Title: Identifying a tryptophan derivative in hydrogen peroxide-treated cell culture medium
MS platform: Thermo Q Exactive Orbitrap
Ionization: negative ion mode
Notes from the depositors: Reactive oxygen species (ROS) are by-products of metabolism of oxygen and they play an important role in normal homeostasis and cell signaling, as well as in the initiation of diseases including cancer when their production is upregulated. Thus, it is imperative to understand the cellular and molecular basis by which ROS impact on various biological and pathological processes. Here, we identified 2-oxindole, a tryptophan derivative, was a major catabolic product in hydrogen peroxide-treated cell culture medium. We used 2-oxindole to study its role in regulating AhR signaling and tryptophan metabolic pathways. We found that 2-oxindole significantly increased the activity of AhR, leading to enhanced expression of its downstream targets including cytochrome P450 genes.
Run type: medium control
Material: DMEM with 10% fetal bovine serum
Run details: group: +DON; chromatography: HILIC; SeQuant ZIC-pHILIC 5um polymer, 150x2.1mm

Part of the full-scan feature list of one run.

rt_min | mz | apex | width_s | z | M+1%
2.72 | 107.0558 | 1.1e5 | 27 | - | -
2.72 | 792.5418 | 1.0e5 | 21 | 1 | 50
2.72 | 353.2005 | 8.4e4 | 13 | - | -
2.72 | 250.1447 | 8.4e4 | 16 | - | -
2.72 | 76.0104 | 7.9e4 | 10 | - | -
2.72 | 331.2643 | 6.8e4 | 12 | - | -
2.72 | 197.0263 | 6.4e4 | 10 | - | -
2.72 | 846.5897 | 6.3e4 | 18 | - | -
2.72 | 321.1529 | 6.0e4 | 10 | - | -
2.72 | 388.1555 | 5.9e4 | 14 | - | -
2.72 | 279.3489 | 5.2e4 | 19 | - | -
2.72 | 157.1339 | 4.9e4 | 13 | - | -
2.72 | 187.0020 | 3.9e4 | 17 | - | -
2.76 | 305.2487 | 2.1e5 | 19 | - | -
2.76 | 249.0778 | 1.6e5 | 19 | - | -
2.76 | 341.1792 | 1.5e5 | 16 | - | -
2.76 | 70.2818 | 1.4e5 | 10 | - | -
2.76 | 269.1217 | 1.2e5 | 12 | - | -
2.76 | 71.7602 | 1.2e5 | 10 | - | -
2.76 | 327.1638 | 1.1e5 | 14 | - | -
2.76 | 251.2016 | 1.1e5 | 14 | - | -
2.76 | 291.1604 | 8.8e4 | 12 | - | -
2.76 | 355.1949 | 8.0e4 | 17 | - | -
2.76 | 373.2961 | 7.6e4 | 19 | - | -
2.76 | 628.5292 | 6.5e4 | 20 | - | -
2.76 | 265.6112 | 6.1e4 | 10 | - | -
2.76 | 111.0382 | 5.8e4 | 40 | - | -
2.76 | 376.2165 | 5.8e4 | 8 | - | -
2.76 | 341.3061 | 5.6e4 | 13 | - | -
2.79 | 269.2123 | 2.2e5 | 17 | - | -
2.79 | 255.1584 | 2.2e5 | 18 | - | -
2.79 | 239.1286 | 1.5e5 | 15 | - | -
2.79 | 385.1786 | 1.5e5 | 18 | - | -
2.79 | 255.0878 | 1.3e5 | 15 | - | -
2.79 | 299.2591 | 1.2e5 | 17 | - | -
2.79 | 449.1506 | 7.8e4 | 14 | - | -
2.79 | 275.2017 | 7.7e4 | 20 | - | -
2.79 | 243.1964 | 5.9e4 | 15 | - | -
2.79 | 173.0654 | 5.5e4 | 50 | - | -
2.83 | 225.1857 | 2.0e5 | 12 | - | -
2.83 | 107.0151 | 1.7e5 | 36 | - | -
2.83 | 137.0710 | 1.3e5 | 18 | - | -
2.83 | 280.2646 | 1.2e5 | 19 | - | -
2.83 | 238.0843 | 9.1e4 | 33 | - | -
2.83 | 121.0283 | 8.8e4 | 13 | - | -
2.83 | 293.0843 | 8.5e4 | 13 | - | -
2.83 | 195.9684 | 7.5e4 | 29 | - | -
2.83 | 93.0277 | 7.5e4 | 22 | - | -
2.83 | 283.1704 | 7.2e4 | 13 | - | -
2.83 | 256.1918 | 6.8e4 | 11 | - | -
2.83 | 123.0189 | 6.3e4 | 53 | - | -
2.83 | 149.0710 | 5.7e4 | 20 | - | -
2.83 | 312.2909 | 5.4e4 | 8 | - | -
2.83 | 119.0484 | 5.2e4 | 33 | - | -
2.86 | 220.1464 | 2.0e5 | 15 | - | -
2.86 | 213.1856 | 1.8e5 | 15 | - | -
2.86 | 319.1551 | 1.7e5 | 11 | - | -
2.86 | 295.1551 | 1.7e5 | 13 | - | -
2.86 | 249.1494 | 1.6e5 | 17 | - | -
2.86 | 270.2439 | 1.6e5 | 16 | - | -
2.86 | 307.1550 | 1.3e5 | 11 | - | -
2.86 | 313.2386 | 1.2e5 | 18 | - | -
2.86 | 116.9334 | 1.2e5 | 53 | - | -
2.86 | 311.2227 | 1.2e5 | 13 | - | -
2.86 | 205.1593 | 1.1e5 | 15 | - | -
2.86 | 207.1385 | 1.1e5 | 15 | - | -
2.86 | 135.0441 | 1.0e5 | 21 | - | -
2.86 | 197.1540 | 1.0e5 | 15 | - | -
2.86 | 209.1542 | 9.3e4 | 19 | - | -
2.86 | 321.1709 | 9.0e4 | 14 | - | -
2.86 | 224.1653 | 8.5e4 | 6 | - | -
2.86 | 356.1718 | 8.4e4 | 13 | - | -
2.86 | 225.1493 | 7.3e4 | 19 | - | -
2.86 | 182.0816 | 6.6e4 | 11 | - | -
2.86 | 274.0484 | 6.6e4 | 13 | - | -
2.86 | 79.0291 | 6.2e4 | 33 | - | -
2.86 | 314.1224 | 4.8e4 | 11 | - | -
2.86 | 110.0236 | 4.4e4 | 40 | - | -
2.86 | 229.1805 | 4.0e4 | 8 | - | -
2.89 | 286.0909 | 2.1e5 | 14 | - | -
2.89 | 599.3214 | 1.9e5 | 16 | - | -
2.89 | 315.2543 | 1.4e5 | 13 | - | -
2.89 | 524.3004 | 1.1e5 | 16 | - | -
2.89 | 355.1685 | 1.1e5 | 15 | - | -
2.89 | 211.1335 | 7.9e4 | 19 | - | -
2.89 | 233.1544 | 7.7e4 | 18 | - | -
2.89 | 285.2073 | 7.6e4 | 13 | - | -
2.89 | 183.1383 | 7.2e4 | 10 | - | -
2.89 | 201.1490 | 7.0e4 | 13 | - | -
2.89 | 309.2072 | 6.4e4 | 12 | - | -
2.89 | 215.1648 | 6.3e4 | 21 | - | -
2.89 | 763.5636 | 6.1e4 | 13 | - | -
2.89 | 283.1915 | 5.4e4 | 11 | - | -
2.89 | 195.1384 | 5.0e4 | 13 | - | -
2.92 | 234.0641 | 1.1e5 | 15 | - | -
2.94 | 324.9949 | 7.4e4 | 9 | - | -
2.94 | 247.0722 | 6.8e4 | 10 | - | -
2.94 | 229.1442 | 4.3e4 | 19 | - | -
2.94 | 123.0382 | 3.9e4 | 24 | - | -
2.97 | 253.1444 | 1.6e5 | 21 | - | -
2.97 | 169.1226 | 1.3e5 | 12 | - | -
2.97 | 187.1333 | 1.2e5 | 15 | - | -
2.97 | 241.1443 | 9.1e4 | 23 | - | -
2.97 | 217.9671 | 8.1e4 | 10 | - | -
2.97 | 480.3104 | 5.8e4 | 20 | - | -
2.97 | 315.1967 | 5.7e4 | 16 | - | -
2.97 | 253.1205 | 5.5e4 | 31 | - | -
2.97 | 234.0993 | 4.9e4 | 28 | - | -
2.97 | 365.1396 | 3.9e4 | 9 | - | -
2.97 | 462.2997 | 3.9e4 | 19 | - | -
3.00 | 333.1978 | 2.0e5 | 11 | - | -
3.00 | 582.3432 | 1.9e5 | 20 | 1 | 27
3.00 | 329.1907 | 1.8e5 | 9 | - | -
3.00 | 557.3305 | 1.7e5 | 20 | 1 | 17
3.00 | 196.0245 | 1.2e5 | 11 | - | -
3.00 | 311.1861 | 9.7e4 | 11 | - | -
3.00 | 249.0321 | 8.6e4 | 9 | - | -
3.00 | 209.0944 | 8.4e4 | 7 | - | -
3.00 | 204.9460 | 8.4e4 | 9 | - | -
3.00 | 121.0284 | 8.2e4 | 9 | - | -
3.00 | 105.0585 | 8.0e4 | 20 | - | -
3.00 | 478.2947 | 7.9e4 | 15 | - | -
3.00 | 436.2840 | 7.4e4 | 20 | - | -
3.00 | 213.1492 | 7.4e4 | 15 | - | -
3.00 | 409.2365 | 6.8e4 | 22 | - | -
3.00 | 199.1334 | 6.6e4 | 25 | - | -
3.00 | 411.1604 | 6.1e4 | 20 | - | -
3.00 | 500.2797 | 6.1e4 | 15 | - | -
3.00 | 498.2902 | 6.0e4 | 11 | - | -
3.00 | 277.1080 | 5.7e4 | 8 | - | -
3.00 | 435.2520 | 5.5e4 | 12 | - | -
3.00 | 215.1284 | 3.7e4 | 20 | - | -
3.03 | 155.1068 | 8.5e4 | 15 | - | -
3.03 | 246.0994 | 4.5e4 | 31 | - | -
3.03 | 222.0781 | 4.4e4 | 26 | - | -
3.03 | 143.0815 | 3.7e4 | 28 | - | -
3.03 | 147.0747 | 3.3e4 | 23 | - | -
3.03 | 99.0441 | 3.3e4 | 29 | - | -
3.07 | 173.1175 | 1.5e5 | 14 | - | -
3.07 | 185.1111 | 8.1e4 | 15 | - | -
3.07 | 197.0826 | 7.0e4 | 35 | - | -
3.07 | 174.0413 | 5.7e4 | 37 | - | -
3.07 | 177.0912 | 5.4e4 | 12 | - | -
3.07 | 181.0512 | 5.2e4 | 31 | - | -
3.07 | 250.0845 | 5.2e4 | 24 | - | -
3.07 | 166.0396 | 4.5e4 | 12 | - | -
3.07 | 230.9966 | 4.1e4 | 7 | - | -
3.07 | 202.1091 | 3.6e4 | 19 | - | -
3.07 | 155.1180 | 3.4e4 | 7 | - | -
3.10 | 227.1220 | 2.4e5 | 15 | - | -
3.10 | 173.0243 | 9.5e4 | 10 | - | -
3.10 | 201.1126 | 8.5e4 | 26 | - | -
3.10 | 329.2335 | 5.9e4 | 15 | - | -
3.10 | 126.0298 | 4.6e4 | 28 | - | -
3.10 | 212.0196 | 4.3e4 | 7 | - | -
3.10 | 153.0912 | 3.4e4 | 13 | - | -
3.12 | 211.0760 | 8.8e4 | 15 | - | -
3.12 | 121.0284 | 8.2e4 | 17 | - | -
3.12 | 141.1023 | 5.4e4 | 9 | - | -
3.12 | 353.2337 | 5.1e4 | 22 | - | -
3.12 | 194.1292 | 4.2e4 | 6 | - | -
3.12 | 87.0077 | 3.5e4 | 31 | - | -
3.12 | 239.1399 | 2.9e4 | 15 | - | -
3.15 | 227.1285 | 6.4e4 | 16 | - | -
3.15 | 94.9961 | 4.9e4 | 23 | - | -
3.15 | 263.0926 | 4.4e4 | 6 | - | -
3.17 | 198.0701 | 1.4e5 | 10 | - | -
3.17 | 141.0911 | 9.1e4 | 14 | - | -
3.17 | 226.9942 | 6.4e4 | 14 | - | -
3.17 | 245.9357 | 6.4e4 | 10 | - | -
3.17 | 403.0200 | 5.9e4 | 9 | - | -
3.17 | 177.0410 | 5.8e4 | 29 | - | -
3.17 | 240.0889 | 5.5e4 | 29 | - | -
3.17 | 165.9782 | 5.5e4 | 35 | - | -
3.17 | 267.0999 | 5.1e4 | 28 | - | -
3.17 | 144.0431 | 4.7e4 | 14 | - | -
3.17 | 176.0652 | 4.7e4 | 29 | - | -
3.17 | 212.0573 | 4.4e4 | 19 | - | -
3.17 | 245.1154 | 4.3e4 | 26 | - | -
3.17 | 191.0761 | 4.1e4 | 26 | - | -
3.17 | 185.0574 | 3.9e4 | 19 | - | -
3.17 | 185.0699 | 3.6e4 | 17 | - | -
3.17 | 107.0604 | 3.4e4 | 21 | - | -
3.17 | 176.0457 | 3.4e4 | 19 | - | -
3.17 | 109.0601 | 3.3e4 | 17 | - | -
3.17 | 255.1237 | 2.9e4 | 15 | - | -
3.17 | 165.0548 | 2.8e4 | 6 | - | -
3.17 | 166.0977 | 2.8e4 | 11 | - | -
3.20 | 107.0156 | 1.2e5 | 9 | - | -
3.20 | 107.0557 | 1.1e5 | 9 | - | -
3.20 | 195.0148 | 8.7e4 | 10 | - | -
3.20 | 448.3075 | 5.8e4 | 12 | - | -
3.20 | 138.0186 | 5.6e4 | 12 | - | -
3.20 | 120.0431 | 5.1e4 | 33 | - | -
3.20 | 124.0587 | 5.0e4 | 37 | - | -
3.20 | 156.0592 | 4.7e4 | 9 | - | -
3.20 | 213.0915 | 4.4e4 | 9 | - | -
3.20 | 296.1266 | 4.1e4 | 12 | - | -
3.20 | 217.0919 | 4.0e4 | 23 | - | -
3.20 | 83.0376 | 3.9e4 | 24 | - | -
3.20 | 110.0712 | 3.7e4 | 22 | - | -
3.20 | 201.1490 | 3.5e4 | 9 | - | -
3.20 | 85.0396 | 3.4e4 | 8 | - | -
3.20 | 162.0300 | 3.4e4 | 20 | - | -
3.20 | 213.0148 | 3.2e4 | 7 | - | -
3.20 | 238.1086 | 2.7e4 | 19 | - | -
3.22 | 185.1176 | 1.0e5 | 23 | - | -
3.22 | 237.1130 | 8.7e4 | 12 | - | -
3.22 | 179.0342 | 4.8e4 | 20 | - | -
3.22 | 259.0949 | 3.7e4 | 15 | - | -
3.25 | 341.2811 | 7.0e4 | 14 | - | -
3.25 | 179.0706 | 6.7e4 | 11 | - | -
3.25 | 226.1808 | 4.4e4 | 24 | - | -
3.25 | 162.0412 | 2.8e4 | 15 | - | -
3.25 | 113.0592 | 2.8e4 | 33 | - | -
3.25 | 168.1021 | 2.5e4 | 6 | - | -
3.27 | 159.1017 | 1.1e5 | 20 | - | -
3.27 | 201.0811 | 7.3e4 | 14 | - | -
3.27 | 195.0292 | 6.0e4 | 9 | - | -
3.27 | 170.9846 | 5.6e4 | 12 | - | -
3.27 | 241.1204 | 5.1e4 | 19 | - | -
3.27 | 187.0983 | 5.0e4 | 11 | - | -
3.27 | 96.0444 | 5.0e4 | 26 | - | -
3.27 | 203.0761 | 4.8e4 | 15 | - | -
3.27 | 132.0305 | 4.3e4 | 15 | - | -
3.27 | 268.0952 | 3.8e4 | 11 | - | -
3.27 | 253.0842 | 3.8e4 | 26 | - | -
3.27 | 244.0838 | 3.3e4 | 9 | - | -
3.27 | 201.0969 | 3.2e4 | 14 | - | -
3.27 | 150.0493 | 3.0e4 | 13 | - | -
3.27 | 294.1111 | 2.9e4 | 14 | - | -
3.27 | 132.0279 | 2.7e4 | 15 | - | -
3.30 | 285.1261 | 3.8e4 | 8 | - | -
3.32 | 228.1601 | 1.4e5 | 9 | - | -
3.32 | 199.1256 | 1.4e5 | 8 | - | -
3.32 | 182.0928 | 1.2e5 | 8 | - | -
3.32 | 245.1392 | 5.1e4 | 14 | - | -
3.32 | 243.1712 | 5.0e4 | 11 | - | -
3.32 | 249.0893 | 4.4e4 | 32 | - | -
3.32 | 160.0871 | 4.0e4 | 23 | - | -
3.32 | 246.1135 | 3.9e4 | 6 | - | -
3.32 | 97.0648 | 3.6e4 | 15 | - | -
3.35 | 263.1499 | 1.3e5 | 8 | - | -
3.35 | 281.1606 | 1.1e5 | 8 | - | -
3.35 | 231.1234 | 8.2e4 | 8 | - | -
3.35 | 398.1476 | 8.1e4 | 6 | - | -
3.35 | 127.0754 | 7.5e4 | 11 | - | -
3.35 | 241.9960 | 6.8e4 | 10 | - | -
3.35 | 301.1212 | 6.2e4 | 9 | - | -
3.35 | 281.1034 | 5.9e4 | 8 | - | -
3.35 | 213.1127 | 5.8e4 | 21 | - | -
3.35 | 220.0975 | 5.5e4 | 8 | - | -
3.35 | 78.9579 | 5.0e4 | 10 | - | -
3.35 | 155.1181 | 4.6e4 | 9 | - | -
3.35 | 211.0970 | 4.6e4 | 17 | - | -
3.35 | 241.1080 | 4.5e4 | 21 | - | -
3.35 | 197.0601 | 4.5e4 | 14 | - | -
3.35 | 229.1077 | 4.2e4 | 13 | - | -
3.35 | 243.1235 | 3.9e4 | 14 | - | -
3.35 | 134.0601 | 3.6e4 | 10 | - | -
3.35 | 141.0197 | 3.3e4 | 16 | - | -
3.35 | 254.0823 | 3.3e4 | 14 | - | -
3.35 | 197.1177 | 2.8e4 | 14 | - | -
3.35 | 225.1128 | 2.7e4 | 9 | - | -
3.38 | 237.1340 | 2.3e5 | 6 | - | -
3.38 | 157.0861 | 2.0e5 | 9 | - | -
3.38 | 279.0333 | 1.9e5 | 15 | - | -
3.38 | 214.1443 | 1.7e5 | 5 | - | -
3.38 | 163.0755 | 1.5e5 | 7 | - | -
3.38 | 199.0965 | 1.5e5 | 9 | - | -
3.38 | 215.0920 | 1.2e5 | 8 | - | -
3.38 | 187.0967 | 1.2e5 | 8 | - | -
3.38 | 217.1077 | 1.2e5 | 8 | - | -
3.38 | 237.1241 | 1.1e5 | 9 | - | -
3.38 | 175.0966 | 1.0e5 | 8 | - | -
3.38 | 165.0548 | 1.0e5 | 7 | - | -
3.38 | 183.1019 | 9.7e4 | 14 | - | -
3.38 | 189.1125 | 8.4e4 | 8 | - | -
3.38 | 196.0246 | 7.5e4 | 7 | - | -
3.38 | 274.1087 | 7.1e4 | 8 | - | -
3.38 | 154.0864 | 6.4e4 | 8 | - | -
3.38 | 169.0862 | 5.9e4 | 16 | - | -
3.38 | 227.0923 | 5.5e4 | 12 | - | -
3.38 | 170.0814 | 5.1e4 | 6 | - | -
3.38 | 241.1443 | 5.0e4 | 10 | - | -
3.38 | 301.1658 | 4.9e4 | 8 | - | -
3.38 | 205.1085 | 4.7e4 | 33 | - | -
3.38 | 259.1187 | 4.5e4 | 8 | - | -
3.38 | 206.0325 | 3.8e4 | 7 | - | -
3.38 | 257.1394 | 3.6e4 | 27 | - | -
3.38 | 181.0862 | 3.3e4 | 14 | - | -
3.38 | 72.0079 | 3.0e4 | 89 | - | -
3.40 | 155.0704 | 1.8e5 | 18 | - | -
3.40 | 182.0452 | 1.7e5 | 8 | - | -
3.40 | 199.1276 | 1.3e5 | 9 | - | -
3.40 | 311.1865 | 8.8e4 | 6 | - | -
3.40 | 91.0389 | 7.8e4 | 22 | - | -
3.40 | 101.0233 | 2.5e4 | 8 | - | -
3.43 | 169.0974 | 1.1e5 | 283 | - | -
3.46 | 178.0263 | 6.2e4 | 8 | - | -
3.46 | 139.9745 | 3.0e4 | 40 | - | -
3.48 | 94.9919 | 5.8e4 | 29 | - | -
3.48 | 141.9227 | 4.6e4 | 35 | - | -
3.48 | 102.0550 | 3.6e4 | 31 | - | -
3.50 | 68.9844 | 1.8e5 | 8 | - | -
3.50 | 357.0619 | 9.7e4 | 13 | - | -
3.50 | 143.0351 | 5.9e4 | 5 | - | -
3.50 | 283.1187 | 4.8e4 | 13 | - | -
3.50 | 628.5247 | 4.7e4 | 11 | - | -
3.50 | 156.9422 | 4.6e4 | 20 | - | -
3.50 | 461.7754 | 4.5e4 | 29 | - | -
3.50 | 140.0707 | 3.5e4 | 25 | - | -
3.50 | 122.0236 | 2.6e4 | 47 | - | -
3.52 | 166.9565 | 8.2e4 | 76 | - | -
3.52 | 122.9665 | 7.4e4 | 200 | - | -
3.52 | 113.3147 | 5.8e4 | 13 | - | -
3.52 | 85.9985 | 4.5e4 | 42 | - | -
3.52 | 217.7545 | 4.4e4 | 13 | - | -
3.52 | 78.2947 | 2.8e4 | 18 | - | -
3.52 | 139.0390 | 2.6e4 | 12 | - | -
3.52 | 88.0393 | 2.4e4 | 11 | - | -
3.55 | 270.1109 | 5.7e4 | 11 | - | -
3.55 | 146.9649 | 5.1e4 | 22 | - | -
3.55 | 905.0836 | 4.7e4 | 24 | - | -
3.55 | 272.0187 | 4.2e4 | 18 | - | -
3.55 | 112.6531 | 2.9e4 | 15 | - | -
3.55 | 245.1028 | 2.4e4 | 9 | - | -
3.57 | 185.0827 | 1.0e5 | 8 | - | -
3.57 | 178.0226 | 9.4e4 | 8 | - | -
3.57 | 143.0353 | 9.2e4 | 7 | - | -
3.57 | 178.0614 | 6.9e4 | 10 | - | -
3.57 | 199.0064 | 6.8e4 | 22 | - | -
3.57 | 127.0389 | 6.0e4 | 33 | - | -
3.57 | 353.5477 | 5.4e4 | 15 | - | -
3.57 | 220.0335 | 4.3e4 | 10 | - | -
3.57 | 133.8888 | 4.2e4 | 16 | - | -
3.57 | 88.3874 | 4.0e4 | 13 | - | -
3.57 | 229.9359 | 4.0e4 | 12 | - | -
3.57 | 187.0013 | 4.0e4 | 20 | - | -
3.57 | 107.0157 | 3.9e4 | 19 | - | -
3.57 | 69.8371 | 3.7e4 | 13 | - | -
3.57 | 234.0993 | 3.7e4 | 33 | - | -
3.57 | 203.0569 | 3.7e4 | 18 | - | -
3.57 | 112.6544 | 3.6e4 | 13 | - | -
3.57 | 100.5656 | 3.2e4 | 18 | - | -
3.57 | 115.4449 | 3.1e4 | 18 | - | -
3.57 | 184.0972 | 2.9e4 | 15 | - | -
3.57 | 158.1258 | 2.3e4 | 22 | - | -
3.60 | 106.0595 | 2.1e5 | 14 | - | -
3.60 | 160.0619 | 2.0e5 | 9 | - | -
3.60 | 196.0622 | 1.2e5 | 7 | - | -
3.60 | 112.9182 | 1.2e5 | 18 | - | -
3.60 | 112.9411 | 1.2e5 | 13 | - | -
3.60 | 239.1047 | 1.0e5 | 8 | - | -
3.60 | 193.1074 | 8.8e4 | 22 | - | -
3.60 | 91.0388 | 6.7e4 | 10 | - | -
3.60 | 122.0712 | 6.3e4 | 60 | - | -
3.60 | 191.0567 | 6.0e4 | 9 | - | -
3.60 | 112.9991 | 5.8e4 | 13 | - | -
3.60 | 228.9315 | 5.6e4 | 119 | - | -
3.60 | 279.3487 | 4.8e4 | 17 | - | -
3.60 | 126.0298 | 4.5e4 | 34 | - | -
3.60 | 226.0730 | 4.3e4 | 18 | - | -
3.60 | 112.8755 | 4.3e4 | 10 | - | -
3.60 | 250.0443 | 4.3e4 | 12 | - | -
3.60 | 226.2720 | 4.2e4 | 17 | - | -
3.60 | 245.1155 | 3.7e4 | 28 | - | -
3.60 | 197.9682 | 3.7e4 | 8 | - | -
3.60 | 273.1105 | 3.6e4 | 15 | - | -
3.60 | 268.0953 | 3.6e4 | 28 | - | -
3.60 | 157.1332 | 3.6e4 | 16 | - | -
3.60 | 112.8391 | 3.5e4 | 12 | - | -
3.60 | 218.0679 | 3.3e4 | 30 | - | -
3.60 | 153.0659 | 3.2e4 | 20 | - | -
3.60 | 88.3880 | 3.1e4 | 15 | - | -
3.60 | 254.1159 | 3.0e4 | 54 | - | -
3.60 | 112.9111 | 2.9e4 | 13 | - | -
3.60 | 112.9447 | 2.6e4 | 10 | - | -
3.60 | 294.9037 | 2.4e4 | 14 | - | -
3.60 | 217.0726 | 2.2e4 | 10 | - | -
3.62 | 273.0605 | 4.2e4 | 11 | - | -
3.62 | 279.3460 | 4.0e4 | 15 | - | -
3.62 | 905.0666 | 4.0e4 | 14 | - | -
3.62 | 150.0492 | 3.5e4 | 24 | - | -
3.62 | 256.0951 | 3.0e4 | 35 | - | -
3.62 | 249.0892 | 2.9e4 | 31 | - | -
3.64 | 151.0391 | 1.5e5 | 13 | - | -
3.64 | 162.9592 | 1.1e5 | 72 | - | -
3.64 | 69.0065 | 7.2e4 | 10 | - | -
3.64 | 206.0463 | 6.6e4 | 155 | - | -
3.64 | 250.0366 | 3.9e4 | 21 | - | -
3.64 | 185.1540 | 2.9e4 | 141 | - | -
3.64 | 204.9127 | 2.9e4 | 127 | - | -
3.64 | 232.9242 | 2.2e4 | 7 | - | -
3.66 | 137.0233 | 1.8e5 | 14 | - | -
3.66 | 131.0703 | 1.8e5 | 38 | - | -
3.66 | 213.0552 | 1.5e5 | 16 | - | -
3.66 | 91.0388 | 8.4e4 | 6 | - | -
3.66 | 196.0100 | 5.2e4 | 12 | - | -
3.66 | 180.9573 | 4.9e4 | 16 | - | -
